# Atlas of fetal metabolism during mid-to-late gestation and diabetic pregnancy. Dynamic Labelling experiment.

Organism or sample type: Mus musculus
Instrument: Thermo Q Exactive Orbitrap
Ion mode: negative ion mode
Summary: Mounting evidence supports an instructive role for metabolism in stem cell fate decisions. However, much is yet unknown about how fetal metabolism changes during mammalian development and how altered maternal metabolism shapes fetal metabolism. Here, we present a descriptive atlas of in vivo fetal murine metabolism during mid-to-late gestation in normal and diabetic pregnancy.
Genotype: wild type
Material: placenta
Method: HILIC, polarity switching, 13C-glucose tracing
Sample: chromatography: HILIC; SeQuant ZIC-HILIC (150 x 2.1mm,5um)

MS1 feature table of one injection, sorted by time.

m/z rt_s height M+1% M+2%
279.052 387 8.1e6 - -
278.056 387 2.1e6 - -
211.000 387 6.3e5 - -
135.022 387 2.4e5 - -
168.017 387 2.2e5 - -
135.028 390 4.9e7 5 1
239.003 390 1.7e6 - -
325.094 390 8.4e5 - -
75.007 390 8.2e5 - -
316.980 390 5.2e5 - -
238.006 390 4.4e5 - -
192.987 390 3.8e5 - -
117.018 390 3.6e5 - -
334.991 390 2.5e5 - -
245.042 393 3.4e6 7 7
157.035 393 3.4e6 4 -
129.018 393 1.4e6 4 -
246.056 393 1.3e6 7 40
217.047 393 1.0e6 - -
258.920 393 7.7e5 - -
196.064 393 7.1e5 6 -
92.927 393 7.0e5 - -
226.038 393 6.4e5 - -
312.908 393 5.9e5 28 44
94.924 393 5.1e5 - -
114.029 393 4.9e5 - -
276.931 393 4.9e5 - -
330.918 393 4.0e5 - -
219.044 393 3.6e5 - -
285.045 393 3.6e5 - -
292.067 393 3.5e5 17 -
134.893 393 3.4e5 - -
99.007 393 3.1e5 - -
193.012 393 2.6e5 - -
96.968 393 2.6e5 - -
135.023 393 2.3e5 - -
198.953 393 2.2e5 - -
226.995 396 1.5e6 6 33
208.934 396 1.1e6 - -
174.040 396 1.0e6 5 -
145.013 396 9.2e5 5 -
165.039 396 6.9e5 - -
181.070 396 6.5e5 9 -
232.924 396 4.9e5 - -
210.931 396 4.5e5 - -
286.911 396 2.7e5 - -
209.066 396 2.5e5 - -
139.983 400 6.0e5 - -
166.053 403 3.8e6 - -
172.957 403 4.5e5 - -
154.946 403 3.2e5 - -
87.007 407 3.0e5 - -
242.033 410 2.2e7 6 4
280.103 410 4.1e6 18 7
250.092 410 2.2e6 20 10
160.060 410 1.8e6 10 29
286.123 410 1.2e6 - -
256.113 410 7.4e5 - -
132.056 410 5.6e5 - -
253.102 410 4.0e5 - -
206.102 410 3.5e5 - -
332.074 410 2.4e5 - -
236.077 410 2.4e5 - -
283.113 410 2.3e5 - -
118.050 413 1.2e7 4 -
298.114 413 1.1e6 17 8
259.090 413 7.8e5 - -
290.087 413 6.3e5 - -
170.996 413 5.9e5 - -
181.028 413 5.7e5 4 -
192.050 413 4.6e5 - -
139.006 413 4.1e5 - -
304.134 413 3.6e5 - -
306.099 413 3.0e5 - -
74.023 413 2.6e5 - -
195.050 416 2.7e7 7 1
308.098 416 6.4e6 12 2
383.099 416 1.3e6 20 10
299.024 416 6.1e5 - -
389.119 416 4.4e5 - -
377.001 416 3.8e5 - -
382.103 416 3.4e5 - -
177.039 420 4.9e5 - -
176.043 420 3.9e5 - -
361.006 420 3.6e5 16 -
154.061 423 1.8e7 6 -
215.032 423 2.6e6 13 35
331.071 423 1.6e6 - -
165.039 423 1.0e6 - -
221.052 423 7.9e5 - -
288.119 423 7.8e5 - -
88.039 423 7.3e5 - -
179.055 423 5.5e5 12 6
283.029 423 3.9e5 16 -
272.088 423 3.6e5 - -
137.034 423 2.9e5 - -
223.049 423 2.6e5 - -
110.071 423 2.3e5 - -
130.050 426 1.8e6 7 -
113.023 426 4.4e5 13 -
79.956 426 2.9e5 - -
277.058 426 2.8e5 - -
367.104 429 3.0e6 27 16
373.124 429 1.8e6 16 8
242.079 429 9.5e5 6 -
387.164 429 9.2e5 - -
366.108 429 8.0e5 - -
231.098 429 6.5e5 12 -
370.114 429 4.0e5 24 -
372.129 429 3.8e5 - -
222.061 429 2.7e5 - -
379.144 429 2.6e5 - -
171.005 432 1.4e7 3 1
88.039 432 1.2e7 4 -
381.109 432 4.0e6 10 -
256.095 432 3.5e6 8 -
318.095 432 3.0e6 9 -
197.021 432 2.9e6 5 -
130.061 432 8.9e5 - -
91.049 432 8.5e5 - -
226.047 432 6.1e5 - -
152.994 432 4.5e5 - -
631.138 432 3.6e5 - -
304.070 432 3.6e5 14 -
506.123 432 3.2e5 - -
124.006 435 2.3e8 0 5
125.009 435 4.8e6 - -
79.956 435 1.7e6 - -
125.005 435 1.5e6 - -
106.979 435 4.0e5 - -
249.021 438 4.6e6 4 9
499.050 438 1.2e6 12 18
125.003 438 6.6e5 - -
363.073 438 6.5e5 18 -
749.078 438 5.8e5 19 28
624.064 438 5.5e5 - -
874.093 438 5.3e5 - -
112.050 438 4.7e5 - -
374.035 438 4.3e5 - -
124.013 438 3.1e5 - -
432.128 441 1.1e6 23 16
300.039 441 7.2e5 - -
174.016 441 5.3e5 - -
521.031 441 3.4e5 - -
359.042 441 3.4e5 - -
175.024 444 1.6e7 6 1
271.003 444 2.5e6 3 8
115.002 444 1.6e6 - -
241.011 444 5.6e5 10 9
438.148 444 3.3e5 - -
145.060 447 1.9e7 9 5
127.050 447 2.3e6 8 4
292.058 447 1.0e6 - -
307.114 447 7.9e5 25 13
165.018 447 5.5e5 8 -
121.028 447 5.4e5 - -
270.065 447 5.2e5 14 7
335.094 447 4.9e5 - -
187.071 447 3.0e5 - -
313.134 447 2.4e5 - -
125.034 447 2.2e5 - -
195.050 450 6.2e6 6 1
128.034 450 1.4e6 9 4
131.045 450 1.4e6 4 -
313.112 450 9.3e5 - -
167.042 450 7.4e5 7 -
377.001 450 3.7e5 16 -
267.071 450 3.5e5 11 -
113.034 450 3.4e5 - -
471.069 450 3.0e5 - -
150.022 450 2.5e5 - -
346.055 454 6.9e6 10 2
376.100 454 9.8e5 20 8
196.027 454 4.6e5 - -
266.087 454 3.4e5 17 -
382.121 454 2.8e5 - -
236.077 454 2.6e5 15 -
299.024 457 4.2e5 - -
540.052 460 2.3e6 19 6
662.100 460 2.3e6 26 7
218.066 460 3.3e5 15 -
116.034 463 3.3e5 6 -
949.167 463 2.6e5 38 20
611.159 466 4.6e6 30 13
324.093 466 4.3e6 12 2
573.126 466 1.5e6 31 18
617.179 466 1.4e6 16 5
579.146 466 8.2e5 17 8
308.041 466 5.0e5 15 -
79.955 466 2.9e5 - -
286.059 469 3.1e7 15 7
292.080 469 9.1e6 2 4
289.070 469 1.6e6 20 4
291.076 469 7.9e5 - -
166.028 469 6.8e5 - -
595.108 469 5.3e5 31 15
104.034 469 3.9e5 - -
601.128 469 3.1e5 23 -
593.149 469 2.3e5 30 -
412.031 469 2.3e5 - -
390.033 469 2.2e5 20 -
166.017 473 1.1e7 7 27
231.061 473 5.2e5 8 -
161.044 473 4.1e5 7 -
468.010 473 2.9e5 23 -
214.047 476 8.1e6 5 1
102.055 476 5.5e6 15 4
188.055 476 2.3e6 11 8
455.094 476 5.3e5 23 -
308.098 476 3.7e5 - -
523.096 476 3.5e5 - -
74.023 476 3.5e5 - -
139.006 476 3.2e5 - -
146.044 479 3.8e7 11 10
128.034 479 8.7e6 11 9
94.979 479 2.3e6 - -
261.072 479 6.9e5 9 -
383.082 479 4.4e5 17 -
307.114 479 2.4e5 - -
315.080 482 1.3e6 24 21
110.984 482 1.1e6 - -
168.026 482 9.0e5 10 9
188.961 482 5.0e5 - -
267.071 482 4.8e5 11 -
280.020 482 4.4e5 - -
266.939 482 4.4e5 - -
337.062 482 3.7e5 - -
247.093 482 3.0e5 - -
194.905 482 2.5e5 - -
131.081 485 1.0e6 6 -
88.039 485 1.0e6 - -
78.958 485 8.7e5 - -
301.064 485 4.9e5 - -
174.087 485 4.0e5 12 -
132.029 492 2.1e7 10 6
174.039 492 1.7e7 7 1
96.968 492 2.4e6 - -
88.039 492 2.0e6 7 3
130.050 492 1.8e6 6 -
182.058 492 1.5e6 4 -
115.002 492 1.3e6 7 4
114.018 492 9.7e5 6 -
134.046 492 5.1e5 5 -
244.058 492 4.0e5 7 -
156.029 492 3.4e5 - -
160.060 492 3.0e5 - -
334.125 494 1.2e6 12 -
287.049 494 1.1e6 - -
154.011 494 6.7e5 9 3
337.077 494 2.7e5 15 8
273.037 501 5.5e6 8 2
191.019 501 1.1e6 - -
87.007 501 6.7e5 3 -
300.048 501 4.6e5 10 -
112.039 507 1.6e6 9 4
171.005 507 1.4e6 5 5
190.017 507 7.2e5 - -
298.023 507 6.7e5 8 4
172.957 507 4.6e5 - -
115.049 507 3.1e5 - -
280.103 507 2.6e5 - -
487.099 511 1.7e6 15 -
428.025 511 1.5e6 13 2
274.104 511 5.0e5 12 -
229.011 511 4.0e5 6 -
154.946 511 3.2e5 - -
509.080 511 3.0e5 - -
89.023 514 8.6e5 6 -
429.057 514 2.8e5 - -
203.066 514 2.3e5 - -
323.028 517 3.1e6 10 2
129.018 517 1.3e6 7 2
258.038 517 6.2e5 6 -
401.005 517 2.4e5 12 -
253.049 517 2.3e5 - -
426.021 520 6.9e6 12 -
147.029 520 2.9e6 7 2
117.018 520 1.1e6 10 8
210.027 520 1.0e6 4 -
168.989 520 4.3e5 - -
448.003 520 4.1e5 11 -
328.980 520 3.3e5 - -
232.010 520 3.1e5 - -
251.003 520 2.6e5 - -
503.998 520 2.3e5 - -
606.073 524 2.7e7 21 8
628.054 524 1.1e6 23 8
612.093 524 9.8e5 - -
302.533 524 7.6e5 20 -
286.033 524 2.9e5 - -
613.138 527 3.0e6 25 7
273.038 527 7.6e5 - -
307.150 527 7.4e5 19 7
170.996 527 5.1e5 20 5
139.006 527 4.3e5 - -
243.027 527 3.3e5 - -
112.050 527 2.8e5 - -
322.043 527 2.5e5 12 -
179.055 530 8.2e6 6 1
361.006 530 1.6e6 12 4
161.044 530 9.0e5 6 -
193.034 530 8.7e5 7 -
124.006 530 7.2e5 - -
215.032 530 5.2e5 - -
360.010 530 4.0e5 - -
342.056 530 4.0e5 - -
118.050 530 3.9e5 - -
239.033 530 3.6e5 - -
190.035 530 2.6e5 - -
217.988 533 1.8e6 - -
367.104 533 1.7e6 - -
101.023 533 5.9e5 14 -
229.011 533 5.6e5 6 6
145.013 533 5.4e5 12 8
320.074 533 5.2e5 - -
328.060 533 2.9e5 - -
146.044 533 2.7e5 9 -
260.088 533 2.4e5 - -
140.010 537 1.8e7 2 1
78.958 537 3.0e6 - -
281.030 537 2.5e6 11 42
303.012 537 2.2e6 4 -
295.966 537 8.4e5 - -
444.031 537 7.1e5 - -
347.039 537 6.2e5 - -
340.996 537 6.2e5 5 -
233.077 537 5.3e5 10 -
351.099 537 4.5e5 10 -
466.012 537 4.0e5 - -
644.179 537 3.6e5 20 6
219.977 537 2.7e5 - -
219.061 540 3.0e5 - -
333.058 543 5.6e6 10 -
96.968 543 1.6e6 - -
274.140 543 1.1e6 11 -
302.064 543 3.9e5 16 -
237.988 547 5.8e5 - -
259.970 547 5.5e5 - -
105.018 547 5.0e5 - -
234.913 547 3.7e5 - -
322.044 547 2.3e5 - -
96.968 550 5.1e6 - -
194.945 550 1.2e6 - -
176.935 550 9.6e5 - -
254.913 550 4.6e5 - -
236.902 550 4.4e5 - -
314.905 550 3.0e5 - -
122.905 550 2.7e5 - -
198.917 550 2.6e5 - -
133.013 553 2.9e7 13 8
115.002 553 6.6e6 12 7
259.022 553 1.5e6 13 6
136.023 553 6.9e5 11 -
216.927 553 5.9e5 - -
275.021 553 3.2e5 - -
308.057 553 2.8e5 7 -
265.042 553 2.5e5 - -
314.964 556 2.9e5 14 -
71.012 556 2.3e5 - -
445.052 560 1.2e6 11 -
236.987 560 3.2e5 - -
629.133 563 7.0e5 24 -
560.138 563 6.4e5 22 -
168.989 563 3.0e5 - -
135.028 566 1.1e7 4 1
289.032 566 1.7e6 19 13
207.014 566 1.3e6 6 -
307.150 566 5.4e5 19 7
423.021 569 3.9e5 - -
242.033 569 3.6e5 - -
152.985 569 2.6e5 - -
195.991 573 1.1e7 4 4
505.987 573 9.0e6 12 4
314.018 573 1.7e6 8 4
404.013 573 9.4e5 11 -
527.969 573 7.4e5 10 -
426.021 573 6.5e5 11 -
625.946 573 4.0e5 11 -
124.006 576 1.6e7 2 4
565.046 576 8.3e6 24 12
152.001 576 7.9e6 3 4
241.011 576 1.5e6 7 -
571.066 576 1.4e6 11 -
568.056 576 1.1e6 27 21
482.101 576 5.9e5 16 7
665.213 576 3.8e5 25 9
106.979 576 2.4e5 - -
587.028 579 4.1e5 26 -
402.994 582 1.2e6 11 -
230.996 582 2.3e5 - -
362.050 586 8.9e5 10 -
174.946 586 6.7e5 - -
234.913 586 4.9e5 - -
132.029 586 3.4e5 - -
252.924 586 2.7e5 - -
296.007 586 2.4e5 9 -
259.022 592 4.2e6 13 6
184.985 592 2.2e6 6 2
425.080 592 8.7e5 15 7
78.958 592 5.1e5 - -
